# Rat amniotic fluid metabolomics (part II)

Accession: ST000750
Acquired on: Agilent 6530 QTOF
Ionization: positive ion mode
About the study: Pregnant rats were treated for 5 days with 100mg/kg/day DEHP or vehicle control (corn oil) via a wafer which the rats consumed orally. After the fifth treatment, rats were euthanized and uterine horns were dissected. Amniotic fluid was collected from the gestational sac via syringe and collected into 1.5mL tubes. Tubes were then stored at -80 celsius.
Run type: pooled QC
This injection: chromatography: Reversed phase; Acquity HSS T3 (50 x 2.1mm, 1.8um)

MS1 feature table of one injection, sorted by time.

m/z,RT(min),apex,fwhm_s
769.630,24.17,3.0e3,11
894.719,24.17,2.5e3,16
304.944,24.17,2.2e3,10
127.966,24.18,8.7e3,4
797.661,24.18,5.8e3,16
701.551,24.18,4.8e3,7
942.727,24.18,2.9e3,12
158.996,24.18,2.4e3,32
966.727,24.18,2.3e3,16
469.367,24.20,7.2e3,4
146.958,24.20,3.2e3,26
429.371,24.21,3.6e3,8
387.754,24.21,2.1e3,7
450.733,24.22,4.3e3,7
395.237,24.22,3.9e3,7
437.736,24.22,3.4e3,6
752.028,24.22,3.1e3,5
825.590,24.22,2.9e3,3
752.553,24.22,2.7e3,3
387.254,24.22,2.1e3,6
128.976,24.22,2.1e3,7
822.526,24.23,8.8e3,6
812.499,24.23,7.6e3,6
816.516,24.23,5.6e3,6
738.045,24.23,3.1e3,4
741.054,24.23,2.4e3,4
394.741,24.24,5.3e3,7
834.486,24.24,3.6e3,4
414.253,24.24,2.7e3,4
785.538,24.24,2.4e3,3
786.528,24.25,3.3e3,4
381.259,24.25,3.2e3,4
795.565,24.25,2.5e3,5
909.522,24.25,2.4e3,5
779.533,24.25,2.2e3,4
790.543,24.25,2.2e3,4
402.766,24.26,2.2e3,4
797.516,24.26,2.0e3,3
178.949,24.26,2.0e3,5
764.527,24.26,4.7e3,4
791.545,24.26,3.4e3,5
896.539,24.27,4.8e3,4
886.511,24.27,4.3e3,9
788.541,24.27,3.4e3,4
908.491,24.27,2.7e3,5
890.517,24.27,2.6e3,4
910.513,24.27,2.3e3,3
487.741,24.27,2.2e3,3
378.272,24.28,5.0e3,5
305.019,24.28,2.2e3,5
431.751,24.28,2.1e3,8
127.964,24.29,8.4e3,4
739.574,24.29,7.6e3,5
367.336,24.29,7.4e3,5
717.591,24.29,5.0e3,4
907.729,24.29,2.7e3,7
168.015,24.31,2.1e3,19
779.547,24.31,3.0e3,4
389.739,24.32,6.1e3,4
762.509,24.32,3.3e3,4
862.509,24.33,1.1e4,7
876.478,24.33,3.0e3,4
741.531,24.33,3.0e3,3
813.548,24.33,2.6e3,5
776.539,24.33,2.0e3,4
361.168,24.34,7.6e3,4
884.500,24.34,6.6e3,5
874.501,24.34,4.1e3,5
462.744,24.34,4.1e3,5
420.750,24.34,3.9e3,6
887.509,24.34,2.7e3,5
867.013,24.34,2.2e3,5
418.748,24.34,2.1e3,4
866.525,24.35,1.1e4,4
419.749,24.35,7.7e3,5
810.532,24.35,7.1e3,3
475.741,24.35,5.7e3,7
835.534,24.35,4.6e3,5
462.740,24.35,4.4e3,5
856.512,24.35,3.4e3,3
363.166,24.35,3.0e3,4
577.286,24.35,2.7e3,8
592.268,24.35,2.4e3,7
562.686,24.35,2.3e3,4
934.501,24.35,2.2e3,10
563.012,24.35,2.0e3,3
343.198,24.36,2.1e3,4
742.539,24.36,7.5e3,5
720.556,24.36,6.1e3,5
789.543,24.37,9.2e3,5
750.587,24.37,7.9e3,4
591.264,24.37,5.0e3,9
793.551,24.37,4.9e3,6
379.754,24.37,3.8e3,5
824.035,24.37,2.6e3,6
560.503,24.38,9.8e3,5
792.551,24.38,8.8e3,5
798.530,24.38,4.0e3,5
829.567,24.38,2.5e3,5
842.526,24.39,9.0e3,5
833.572,24.39,3.4e3,5
408.750,24.39,3.0e3,5
852.475,24.39,2.5e3,5
400.758,24.39,2.5e3,4
812.038,24.39,2.4e3,4
753.587,24.39,2.3e3,6
458.728,24.39,2.1e3,5
319.198,24.39,2.1e3,3
909.534,24.39,2.0e3,10
848.540,24.40,1.1e4,5
777.542,24.40,8.3e3,4
854.562,24.40,7.4e3,6
337.169,24.40,6.4e3,5
827.604,24.40,6.2e3,7
860.499,24.40,6.0e3,5
407.750,24.40,5.8e3,5
463.744,24.40,5.5e3,6
422.287,24.40,5.1e3,4
850.506,24.40,3.8e3,4
450.742,24.40,3.6e3,5
435.772,24.40,3.2e3,5
787.029,24.40,3.1e3,4
788.544,24.40,2.4e3,3
838.514,24.41,9.5e3,5
400.762,24.41,2.6e3,6
144.976,24.41,4.8e3,35
806.060,24.45,2.2e3,6
402.748,24.46,8.5e3,4
766.540,24.46,7.6e3,5
788.529,24.46,4.0e3,6
475.748,24.46,2.2e3,6
814.576,24.46,2.2e3,7
811.578,24.46,2.2e3,5
127.965,24.46,8.0e3,5
898.554,24.46,4.4e3,5
888.529,24.46,4.2e3,6
910.522,24.46,2.9e3,8
892.532,24.46,2.9e3,5
214.985,24.46,2.5e3,20
432.758,24.46,2.3e3,5
229.944,24.46,2.3e3,42
821.629,24.46,2.3e3,6
692.561,24.46,2.2e3,5
828.569,24.46,2.0e3,3
504.346,24.47,3.7e3,9
826.608,24.47,2.9e3,3
714.543,24.47,2.9e3,4
488.745,24.47,2.0e3,5
290.931,24.48,2.4e3,26
185.109,24.49,4.8e3,10
392.762,24.49,3.2e3,5
934.723,24.49,2.2e3,18
768.554,24.50,7.8e3,11
127.980,24.50,5.9e3,8
127.956,24.51,8.5e3,8
746.570,24.51,5.3e3,5
769.598,24.51,4.4e3,3
395.227,24.51,2.2e3,8
295.190,24.51,2.2e3,5
445.367,24.51,3.5e3,6
515.372,24.51,3.4e3,5
128.976,24.51,2.1e3,4
770.518,24.52,9.3e3,5
912.729,24.52,3.2e3,16
966.721,24.52,3.0e3,14
178.950,24.52,2.1e3,15
214.982,24.52,2.1e3,11
497.397,24.53,4.1e3,5
812.558,24.53,3.9e3,8
719.599,24.53,2.3e3,3
272.946,24.53,2.1e3,10
413.266,24.54,2.8e3,18
305.018,24.54,2.2e3,5
122.977,24.55,2.9e3,81
214.986,24.56,2.2e3,6
414.776,24.56,2.1e3,2
965.722,24.57,4.4e3,14
905.744,24.57,2.3e3,12
586.515,24.57,2.0e3,5
916.707,24.58,3.8e3,16
813.558,24.58,2.7e3,5
911.723,24.59,1.0e4,14
821.581,24.59,5.2e3,4
750.568,24.59,4.3e3,3
427.257,24.59,3.9e3,5
822.574,24.59,3.6e3,5
786.029,24.59,3.2e3,4
850.671,24.59,3.1e3,4
791.577,24.59,2.8e3,8
751.571,24.59,2.7e3,3
789.060,24.59,2.7e3,4
734.593,24.59,2.2e3,3
785.037,24.59,2.2e3,7
155.128,24.59,2.0e3,44
718.575,24.60,7.3e3,4
941.721,24.60,6.4e3,14
810.583,24.60,4.9e3,5
874.553,24.60,4.8e3,7
901.722,24.60,4.6e3,13
747.040,24.60,4.4e3,3
